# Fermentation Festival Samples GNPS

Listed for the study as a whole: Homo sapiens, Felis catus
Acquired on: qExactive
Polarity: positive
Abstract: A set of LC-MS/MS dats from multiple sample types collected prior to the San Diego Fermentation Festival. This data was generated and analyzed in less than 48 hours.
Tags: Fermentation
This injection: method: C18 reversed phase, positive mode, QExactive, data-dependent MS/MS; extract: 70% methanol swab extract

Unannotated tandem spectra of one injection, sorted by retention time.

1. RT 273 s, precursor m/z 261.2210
107.086 [9.3] 109.102 [8.6] 119.086 [8.1] 121.101 [24.0] 131.086 [9.7] 133.101 [17.6] 135.117 [18.5] 137.096 [9.2] 145.101 [14.2] 147.117 [14.6] 149.096 [46.6] 149.132 [9.1] 159.117 [8.7] 161.132 [23.4] 163.112 [15.5] 173.132 [10.8] 175.148 [7.5] 177.127 [10.3] 187.148 [7.3] 191.143 [7.6] 243.210 [51.1] 261.221 [100.0]

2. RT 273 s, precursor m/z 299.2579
107.049 [51.3] 107.086 [57.1] 109.101 [100.0] 111.117 [84.0] 119.086 [47.9] 121.101 [67.2] 123.117 [75.6] 125.096 [60.4] 133.101 [62.9] 135.117 [57.5] 141.127 [61.9] 147.117 [67.2] 149.132 [45.0] 151.112 [30.2] 161.132 [55.1] 163.148 [36.3] 165.127 [37.2] 175.148 [46.5] 179.143 [29.4] 189.164 [38.1] 245.226 [85.8] 263.236 [49.3]

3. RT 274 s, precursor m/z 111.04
111.044 [37.8] 111.081 [100.0] 111.092 [13.4]

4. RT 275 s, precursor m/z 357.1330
105.034 [22.6] 105.070 [1.3] 107.086 [1.5] 109.065 [1.3] 109.101 [2.4] 119.049 [2.5] 121.102 [1.7] 123.081 [1.4] 125.096 [1.8] 135.117 [1.5] 137.096 [1.7] 147.044 [16.1] 147.117 [1.3] 149.060 [100.0] 163.112 [1.3] 191.070 [82.2] 275.200 [1.8] 339.192 [1.3]

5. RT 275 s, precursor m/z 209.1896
107.086 [57.2] 109.101 [64.7] 111.081 [19.3] 111.117 [14.2] 121.101 [77.0] 123.080 [23.2] 123.117 [27.2] 125.096 [13.5] 131.086 [19.7] 133.102 [19.8] 135.117 [79.7] 149.096 [17.2] 149.132 [46.0] 151.111 [18.9] 153.091 [11.8] 163.148 [21.8] 173.132 [22.2] 186.109 [13.2] 191.106 [17.1] 191.143 [19.1] 191.179 [100.0] 209.190 [86.4]

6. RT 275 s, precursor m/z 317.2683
105.070 [30.9] 107.086 [51.1] 109.101 [84.5] 111.117 [100.0] 113.060 [35.5] 119.086 [52.0] 121.101 [64.5] 123.117 [48.7] 125.096 [31.4] 133.101 [75.6] 135.117 [47.3] 137.096 [34.8] 147.117 [62.7] 149.133 [55.3] 161.132 [72.5] 163.148 [48.2] 165.127 [45.7] 175.148 [48.6] 189.164 [30.3] 193.158 [31.5] 245.226 [90.9] 263.237 [58.3]

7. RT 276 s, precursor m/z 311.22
107.086 [30.4] 109.101 [45.0] 113.096 [25.0] 119.086 [23.6] 121.101 [29.8] 123.080 [19.2] 125.096 [30.4] 133.101 [27.3] 135.081 [21.0] 135.117 [23.5] 137.096 [20.9] 145.101 [18.1] 149.096 [25.1] 151.111 [28.1] 163.112 [25.3] 165.127 [23.6] 223.205 [36.1] 247.205 [33.9] 265.216 [18.1] 275.200 [82.3] 293.211 [100.0] 311.219 [18.3]

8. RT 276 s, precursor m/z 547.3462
107.086 [16.5] 123.080 [3.2] 125.096 [100.0] 135.080 [4.6] 143.107 [23.4] 153.091 [10.7] 171.102 [31.8] 189.112 [85.7] 199.133 [10.6] 217.143 [18.0] 227.128 [27.5] 245.138 [21.5] 259.169 [3.3] 267.196 [5.9] 277.180 [6.4] 295.191 [7.3] 359.242 [13.7] 369.227 [26.9] 387.237 [35.2] 447.347 [4.5] 511.325 [3.2] 529.333 [3.4]

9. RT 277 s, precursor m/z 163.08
105.034 [100.0] 116.966 [17.2] 139.982 [81.3] 145.065 [1.6]

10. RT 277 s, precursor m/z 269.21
107.086 [32.1] 109.101 [25.6] 117.070 [11.7] 119.086 [13.1] 121.065 [20.0] 121.101 [31.7] 123.117 [39.1] 131.086 [14.5] 133.101 [19.0] 135.080 [52.5] 135.117 [25.5] 141.127 [100.0] 145.101 [12.4] 149.096 [21.3] 149.132 [16.1] 153.091 [13.4] 159.116 [18.6] 191.179 [14.2] 215.179 [38.7] 223.206 [13.5] 233.189 [31.3] 251.200 [53.2]

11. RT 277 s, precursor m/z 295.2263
107.086 [42.5] 109.101 [44.6] 119.086 [39.5] 121.101 [53.1] 123.117 [20.2] 125.096 [32.6] 133.101 [47.0] 135.117 [38.2] 137.096 [24.5] 139.112 [19.4] 147.117 [30.4] 149.132 [31.6] 151.112 [38.3] 161.132 [26.6] 163.111 [20.8] 175.111 [25.3] 175.148 [20.0] 193.122 [26.6] 221.117 [45.5] 249.221 [18.8] 259.205 [34.2] 277.216 [100.0]

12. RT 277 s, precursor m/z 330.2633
105.070 [19.4] 107.086 [35.5] 109.101 [89.1] 111.081 [19.0] 119.086 [40.1] 121.101 [39.4] 123.117 [29.2] 125.096 [28.5] 133.101 [27.5] 135.117 [28.1] 137.096 [23.3] 139.112 [20.8] 147.117 [25.4] 149.132 [27.1] 155.106 [51.2] 161.132 [24.1] 173.117 [40.8] 193.122 [15.9] 248.209 [13.4] 259.205 [20.9] 266.219 [19.4] 277.216 [100.0]

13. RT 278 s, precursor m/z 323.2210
107.086 [29.3] 109.102 [35.8] 119.086 [27.1] 121.101 [29.1] 123.081 [26.5] 125.096 [22.1] 133.101 [20.4] 135.117 [22.7] 137.096 [38.4] 151.075 [18.4] 153.127 [40.6] 161.096 [23.5] 161.132 [23.3] 179.143 [19.4] 189.127 [18.6] 207.138 [100.0] 259.206 [26.2] 277.216 [46.9] 287.164 [19.1] 287.200 [26.6] 305.210 [28.1] 323.219 [55.7]

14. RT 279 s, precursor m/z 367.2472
105.070 [2.4] 107.086 [4.8] 109.101 [4.0] 119.086 [3.0] 121.101 [2.3] 125.096 [7.7] 133.101 [2.5] 134.984 [3.0] 135.080 [2.1] 149.060 [2.7] 151.112 [3.2] 152.995 [13.1] 162.979 [15.1] 177.127 [3.3] 179.106 [2.2] 180.989 [100.0] 199.000 [4.6] 237.052 [4.5] 245.046 [2.1] 275.200 [6.4] 293.211 [21.5] 367.246 [12.2]

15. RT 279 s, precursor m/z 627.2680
125.096 [5.9] 189.112 [5.5] 213.112 [51.4] 227.059 [2.5] 227.127 [100.0] 231.054 [10.2] 245.069 [24.2] 263.079 [12.6] 283.085 [4.4] 287.081 [4.2] 301.095 [12.9] 383.138 [9.6] 397.152 [8.1] 401.148 [10.8] 415.164 [2.7] 439.164 [79.2] 439.227 [5.1] 453.180 [35.4] 457.175 [27.2] 471.190 [7.8] 581.329 [2.6] 627.266 [11.4]

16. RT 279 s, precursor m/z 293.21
105.070 [27.0] 107.049 [33.0] 107.086 [47.7] 109.101 [31.0] 119.086 [35.3] 121.101 [42.9] 125.096 [22.2] 131.085 [25.9] 133.101 [41.0] 135.117 [22.7] 145.101 [32.5] 147.117 [33.7] 149.096 [87.5] 151.112 [76.2] 163.111 [40.3] 165.127 [27.4] 177.127 [22.7] 229.195 [28.6] 247.205 [47.2] 257.189 [29.1] 275.200 [89.0] 293.211 [100.0]

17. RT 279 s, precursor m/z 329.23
107.086 [14.0] 109.101 [26.2] 111.081 [11.8] 119.086 [11.9] 121.101 [27.3] 125.096 [10.8] 127.112 [10.3] 131.085 [12.5] 133.101 [17.3] 135.117 [11.6] 145.101 [14.8] 149.096 [28.0] 163.111 [9.7] 163.148 [18.5] 167.106 [18.2] 219.210 [10.1] 229.195 [44.4] 247.205 [83.1] 257.189 [22.1] 265.216 [100.0] 275.200 [45.5] 293.211 [54.4]

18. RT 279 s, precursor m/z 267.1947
105.070 [8.1] 107.086 [43.5] 109.101 [18.1] 111.081 [6.9] 119.086 [15.4] 121.101 [10.7] 123.081 [9.1] 123.117 [13.4] 125.096 [100.0] 133.101 [12.3] 135.117 [9.1] 137.096 [9.9] 141.091 [7.3] 147.117 [11.3] 151.112 [8.6] 161.132 [8.5] 165.127 [7.1] 211.058 [10.3] 221.189 [11.4] 231.210 [7.5] 249.185 [19.8] 267.199 [9.2]

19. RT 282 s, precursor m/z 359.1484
105.034 [60.1] 107.049 [3.4] 107.086 [1.4] 109.102 [1.8] 119.086 [1.2] 121.029 [78.6] 121.101 [1.4] 125.096 [3.6] 135.080 [1.5] 149.060 [1.4] 163.075 [84.0] 179.070 [100.0] 277.217 [2.5] 295.227 [1.6] 341.208 [1.3]

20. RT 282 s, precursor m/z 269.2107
107.086 [42.9] 109.101 [38.9] 113.060 [55.9] 119.086 [19.0] 121.101 [100.0] 123.117 [44.1] 125.096 [26.0] 131.085 [14.6] 133.101 [17.2] 135.080 [20.9] 135.117 [52.2] 149.096 [29.2] 149.132 [25.3] 159.117 [14.6] 167.106 [20.4] 191.179 [19.7] 205.195 [36.2] 209.190 [18.4] 215.179 [36.2] 223.205 [26.3] 233.190 [35.8] 251.200 [33.2]

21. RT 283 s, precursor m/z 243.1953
105.034 [8.3] 107.086 [24.7] 109.101 [100.0] 111.081 [13.9] 111.117 [17.7] 113.096 [9.5] 119.086 [17.4] 121.101 [30.0] 123.117 [60.3] 125.096 [12.6] 131.086 [10.2] 133.101 [28.2] 135.117 [23.7] 137.096 [9.6] 147.117 [19.1] 161.132 [14.1] 179.179 [37.8] 189.164 [62.0] 197.012 [9.3] 197.190 [20.0] 207.174 [10.7] 243.195 [33.3]

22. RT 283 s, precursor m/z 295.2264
105.070 [13.0] 107.086 [20.2] 109.101 [19.7] 113.096 [25.4] 119.086 [12.3] 121.101 [14.1] 123.117 [7.7] 125.096 [12.6] 133.101 [17.3] 135.117 [10.5] 147.117 [14.7] 149.096 [9.5] 149.132 [8.9] 151.112 [27.8] 161.132 [9.7] 165.127 [62.8] 179.143 [8.9] 207.138 [9.1] 249.221 [10.2] 259.205 [12.1] 277.216 [100.0] 295.226 [83.9]

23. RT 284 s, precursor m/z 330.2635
105.070 [24.7] 107.086 [45.3] 109.101 [100.0] 111.081 [20.7] 119.086 [40.2] 121.101 [50.5] 123.117 [30.2] 125.096 [46.0] 133.101 [36.0] 135.117 [40.0] 137.096 [23.0] 139.112 [37.9] 147.117 [35.8] 149.132 [22.1] 155.106 [46.5] 161.132 [21.9] 165.127 [21.7] 173.117 [56.3] 189.112 [22.9] 193.122 [31.3] 277.216 [90.8] 295.226 [37.6]

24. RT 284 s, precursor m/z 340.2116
107.086 [4.1] 109.102 [5.2] 120.995 [3.3] 135.080 [3.7] 153.091 [17.9] 165.091 [3.1] 171.102 [5.2] 179.070 [8.2] 179.107 [4.0] 193.122 [3.1] 195.101 [10.0] 203.107 [3.2] 207.101 [6.2] 219.138 [9.8] 221.117 [74.8] 241.158 [4.3] 259.169 [55.6] 269.154 [7.0] 277.179 [14.2] 287.164 [100.0] 305.174 [23.9] 323.185 [4.8]

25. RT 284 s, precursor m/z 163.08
105.034 [100.0] 116.966 [10.0] 139.982 [54.8] 145.065 [1.2]

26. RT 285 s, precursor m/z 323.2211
107.086 [33.9] 109.065 [21.3] 109.101 [30.8] 119.086 [28.8] 121.101 [30.7] 133.101 [25.5] 135.117 [34.9] 137.096 [28.0] 139.111 [25.5] 147.080 [24.0] 149.133 [21.2] 151.075 [28.1] 151.112 [29.0] 167.143 [90.6] 207.138 [38.9] 221.153 [28.6] 259.169 [73.1] 259.205 [24.5] 277.216 [100.0] 287.200 [30.4] 305.211 [35.0] 323.219 [35.8]

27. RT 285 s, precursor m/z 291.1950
107.049 [14.7] 107.086 [16.3] 109.101 [35.1] 119.086 [20.2] 121.101 [13.4] 135.117 [12.2] 137.096 [54.0] 145.101 [21.9] 147.080 [11.7] 149.096 [11.2] 163.112 [40.4] 165.091 [20.6] 171.117 [19.2] 173.096 [16.3] 179.107 [24.5] 189.127 [30.5] 191.107 [15.9] 207.138 [87.0] 245.190 [52.8] 255.174 [11.6] 273.184 [38.8] 291.195 [100.0]

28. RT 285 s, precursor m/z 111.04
106.842 [100.0]

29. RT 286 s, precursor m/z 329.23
107.086 [16.7] 109.101 [20.5] 119.086 [15.3] 121.101 [23.9] 123.117 [12.7] 131.086 [16.1] 133.101 [16.3] 135.080 [28.1] 135.117 [16.3] 147.117 [12.9] 149.096 [18.2] 153.091 [26.8] 155.070 [41.9] 159.117 [10.4] 173.132 [11.1] 205.195 [55.1] 229.195 [60.2] 247.205 [100.0] 257.190 [11.8] 265.216 [95.8] 275.201 [31.5] 293.211 [57.4]

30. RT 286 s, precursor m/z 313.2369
105.070 [8.7] 107.086 [16.5] 109.101 [16.9] 111.081 [8.2] 119.086 [18.3] 121.101 [11.6] 123.117 [9.1] 125.096 [25.8] 127.112 [25.0] 133.101 [19.8] 135.117 [8.9] 147.117 [16.6] 151.112 [12.1] 161.132 [7.5] 165.127 [16.2] 179.143 [47.7] 189.112 [8.6] 231.210 [16.1] 249.221 [8.9] 259.205 [9.8] 277.216 [72.9] 295.226 [100.0]

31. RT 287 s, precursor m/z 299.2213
105.034 [6.7] 105.070 [3.1] 107.086 [5.9] 109.101 [9.1] 119.086 [6.0] 121.101 [5.3] 125.096 [4.1] 133.101 [5.7] 135.117 [4.5] 137.096 [9.2] 147.117 [6.6] 151.112 [24.6] 155.107 [5.5] 161.132 [3.3] 163.075 [4.9] 165.127 [5.9] 169.049 [2.8] 217.194 [3.1] 235.205 [3.2] 245.190 [3.8] 263.200 [77.4] 281.211 [100.0]

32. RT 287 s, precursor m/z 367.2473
105.070 [2.5] 107.086 [4.9] 109.101 [4.8] 119.086 [2.5] 121.101 [2.9] 125.096 [8.6] 133.101 [3.1] 134.984 [3.5] 147.117 [2.3] 151.112 [3.6] 152.995 [15.7] 162.979 [16.5] 163.111 [3.4] 165.127 [3.2] 177.127 [4.1] 180.989 [100.0] 189.112 [3.4] 199.000 [7.3] 255.063 [3.5] 275.200 [15.2] 293.211 [38.9] 367.246 [13.0]

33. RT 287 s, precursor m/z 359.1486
105.034 [71.6] 107.049 [2.6] 107.086 [1.4] 109.101 [1.5] 111.044 [1.6] 121.029 [87.4] 125.096 [1.4] 135.117 [1.7] 139.112 [1.3] 153.127 [1.2] 161.059 [1.3] 163.075 [89.9] 179.070 [100.0] 243.099 [1.5] 277.216 [2.7]

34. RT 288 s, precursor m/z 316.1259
105.034 [23.0] 106.037 [14.2] 149.060 [100.0] 150.063 [98.2]

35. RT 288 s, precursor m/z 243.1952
105.070 [8.7] 107.086 [28.8] 109.101 [100.0] 111.081 [23.1] 119.086 [37.8] 121.101 [16.1] 123.081 [23.0] 123.117 [56.2] 127.075 [8.7] 127.112 [17.7] 131.086 [9.6] 133.101 [50.0] 137.096 [9.8] 147.116 [28.0] 161.132 [9.2] 169.049 [17.3] 179.001 [15.4] 179.179 [27.0] 189.164 [68.7] 197.012 [42.3] 197.190 [19.8] 207.174 [25.2]

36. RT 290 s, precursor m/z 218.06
105.034 [100.0] 106.037 [2.7] 160.991 [1.6] 179.001 [12.0] 197.012 [49.9] 198.016 [1.2] 215.022 [15.7]

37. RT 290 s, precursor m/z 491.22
105.034 [83.0] 106.037 [3.0] 149.060 [100.0] 150.063 [4.9] 179.001 [2.8] 197.012 [12.0] 215.022 [2.9] 267.053 [11.4] 271.114 [1.7] 273.077 [4.8] 285.064 [2.8] 327.053 [4.2] 334.096 [54.7] 345.064 [6.0] 353.069 [2.6] 371.080 [30.3] 372.083 [2.8] 389.090 [3.6] 397.095 [1.5] 475.106 [77.9] 476.109 [11.1] 491.223 [7.0]

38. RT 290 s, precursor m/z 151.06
105.034 [68.6] 106.037 [53.5] 107.040 [100.0]

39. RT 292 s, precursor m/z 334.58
105.034 [98.1] 106.037 [11.1] 149.060 [100.0] 150.063 [26.6] 151.065 [11.9] 160.990 [3.5] 179.001 [16.6] 180.005 [1.7] 197.012 [22.5] 198.015 [2.3] 215.022 [4.3] 223.027 [1.4] 249.043 [2.1] 267.053 [14.2] 268.057 [2.3] 285.064 [3.1] 319.048 [1.2] 327.052 [3.3]

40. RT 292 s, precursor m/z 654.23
337.104 [54.3] 338.107 [100.0] 339.110 [96.2] 340.113 [55.9]

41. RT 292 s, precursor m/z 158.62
102.092 [17.1] 117.070 [97.7] 129.111 [10.3] 131.086 [100.0]

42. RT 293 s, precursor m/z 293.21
105.070 [8.1] 107.086 [9.3] 109.101 [11.9] 119.086 [10.9] 121.101 [8.8] 123.081 [9.9] 133.101 [11.0] 137.096 [11.8] 145.101 [10.3] 149.096 [11.8] 151.112 [100.0] 155.107 [14.9] 159.117 [8.5] 163.111 [13.8] 165.128 [8.3] 177.127 [13.7] 179.143 [10.7] 225.091 [9.6] 237.091 [21.6] 247.205 [10.5] 275.200 [24.0] 293.210 [42.4]

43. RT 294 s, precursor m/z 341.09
105.034 [100.0] 105.070 [1.2] 106.037 [1.9] 109.101 [2.1] 121.101 [3.1] 123.117 [1.2] 133.101 [1.2] 148.989 [4.8] 149.060 [77.0] 150.063 [2.2] 163.075 [24.3] 197.012 [3.3] 210.989 [5.6] 218.994 [4.3] 237.005 [11.4] 263.020 [9.8] 263.256 [2.1] 264.238 [1.7] 267.054 [2.8] 269.135 [1.9] 281.030 [17.6] 281.266 [6.7]

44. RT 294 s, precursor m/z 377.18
105.034 [18.1] 106.037 [5.2] 149.060 [100.0] 150.063 [61.4] 229.045 [2.0]

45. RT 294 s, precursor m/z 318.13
105.034 [22.1] 106.037 [21.1] 107.040 [6.1] 108.042 [1.6] 109.102 [1.1] 149.060 [64.6] 150.063 [100.0] 151.065 [69.5] 152.068 [44.3] 246.230 [3.1]

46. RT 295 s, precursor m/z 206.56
105.034 [100.0] 106.037 [3.1] 160.990 [2.9] 179.001 [12.7] 197.012 [51.2] 198.015 [1.5]

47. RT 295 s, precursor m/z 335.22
105.034 [100.0] 106.037 [26.7] 107.040 [3.1] 107.086 [3.7] 109.101 [1.6] 149.060 [89.6] 150.063 [53.2] 151.065 [19.2] 152.068 [10.9] 179.001 [5.2] 191.106 [5.5] 197.012 [26.1] 198.015 [7.1] 215.022 [6.5] 216.026 [2.6] 267.054 [14.4] 268.057 [6.5] 269.058 [1.6] 285.064 [4.3] 289.216 [2.5] 317.209 [5.4] 335.219 [94.4]

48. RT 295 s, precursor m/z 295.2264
105.070 [25.6] 107.086 [39.3] 109.101 [23.9] 119.086 [59.2] 121.101 [34.9] 123.117 [28.3] 125.096 [26.4] 133.101 [47.7] 135.117 [22.9] 137.096 [22.0] 141.127 [83.4] 147.116 [20.6] 149.133 [15.6] 161.132 [39.4] 179.143 [33.2] 193.122 [40.0] 193.158 [16.5] 231.210 [59.4] 249.221 [99.3] 259.205 [19.2] 277.216 [100.0] 295.225 [34.1]

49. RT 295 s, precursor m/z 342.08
105.034 [100.0] 106.037 [8.0] 149.060 [79.0] 150.063 [6.3] 150.984 [7.0] 163.075 [4.7] 164.079 [4.3] 182.974 [2.6] 194.974 [2.0] 212.984 [6.3] 220.989 [7.8] 239.000 [16.6] 265.015 [16.9] 265.242 [1.6] 282.268 [4.5] 283.026 [23.9] 284.029 [1.6]

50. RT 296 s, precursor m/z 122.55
100.025 [23.2] 105.034 [100.0] 115.155 [9.6] 116.966 [20.9] 117.967 [11.2]

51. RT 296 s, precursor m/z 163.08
105.034 [86.9] 107.086 [2.0] 116.966 [26.4] 117.070 [1.7] 121.065 [1.1] 121.101 [1.0] 139.982 [100.0] 145.064 [4.6]

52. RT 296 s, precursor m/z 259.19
107.086 [17.7] 109.101 [1.4] 111.081 [2.2] 117.070 [1.5] 117.091 [5.5] 121.101 [2.4] 125.096 [100.0] 135.080 [9.9] 139.112 [3.4] 143.107 [15.2] 153.091 [11.0] 171.101 [17.9] 189.112 [58.9] 203.128 [1.9]

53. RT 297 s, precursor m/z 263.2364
105.070 [16.1] 107.086 [20.4] 109.101 [54.7] 119.086 [23.9] 121.101 [31.5] 123.117 [31.1] 133.101 [34.5] 135.117 [24.1] 137.132 [12.5] 147.117 [28.6] 149.132 [21.5] 151.148 [9.2] 161.132 [26.8] 163.148 [21.4] 165.164 [13.7] 175.148 [21.9] 179.179 [11.2] 189.163 [15.5] 203.179 [7.2] 219.211 [9.3] 245.226 [100.0] 263.237 [89.8]

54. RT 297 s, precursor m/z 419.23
113.023 [1.4] 123.008 [15.1] 141.018 [62.6] 159.029 [58.5] 169.013 [68.9] 187.024 [100.0] 197.080 [3.6] 215.018 [16.8] 225.075 [4.0] 243.086 [3.3] 271.081 [1.0]

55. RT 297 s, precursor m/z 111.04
111.044 [39.6] 111.081 [100.0] 111.092 [13.3] 111.117 [5.2]

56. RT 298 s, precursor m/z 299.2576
105.070 [21.1] 107.086 [43.0] 109.101 [100.0] 111.117 [50.9] 119.086 [35.1] 121.101 [40.1] 123.117 [63.9] 133.101 [64.9] 135.117 [31.1] 137.096 [18.9] 137.132 [34.9] 141.127 [64.2] 147.117 [50.5] 149.132 [29.6] 151.112 [22.2] 155.143 [79.5] 161.132 [42.4] 163.148 [23.6] 175.148 [30.1] 245.226 [64.5] 253.251 [26.0] 263.237 [32.2]

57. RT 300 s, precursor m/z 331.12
105.034 [30.0] 121.028 [41.0] 149.060 [100.0] 165.054 [91.4]

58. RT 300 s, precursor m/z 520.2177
105.034 [11.3] 149.060 [100.0] 193.086 [10.9] 337.128 [3.7]

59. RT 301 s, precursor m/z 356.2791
109.101 [32.0] 123.117 [15.9] 127.112 [20.7] 128.143 [20.9] 135.117 [20.7] 137.096 [15.4] 140.107 [12.0] 153.127 [12.0] 154.122 [85.8] 169.122 [51.9] 172.133 [88.6] 183.138 [17.9] 196.133 [39.1] 251.237 [14.4] 261.221 [24.5] 278.247 [27.3] 279.231 [37.7] 292.235 [16.7] 296.258 [100.0] 320.261 [10.6] 338.270 [14.8] 356.279 [58.6]

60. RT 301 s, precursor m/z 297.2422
107.086 [39.9] 109.101 [71.0] 119.086 [22.2] 121.101 [100.0] 123.117 [42.1] 127.112 [54.8] 131.086 [13.6] 133.101 [17.7] 135.117 [91.3] 137.133 [20.0] 139.112 [21.2] 141.127 [60.4] 149.132 [23.3] 151.149 [14.6] 153.127 [19.4] 159.117 [14.2] 169.122 [14.6] 181.158 [13.9] 233.225 [27.2] 243.210 [25.5] 261.221 [39.4] 279.231 [47.3]
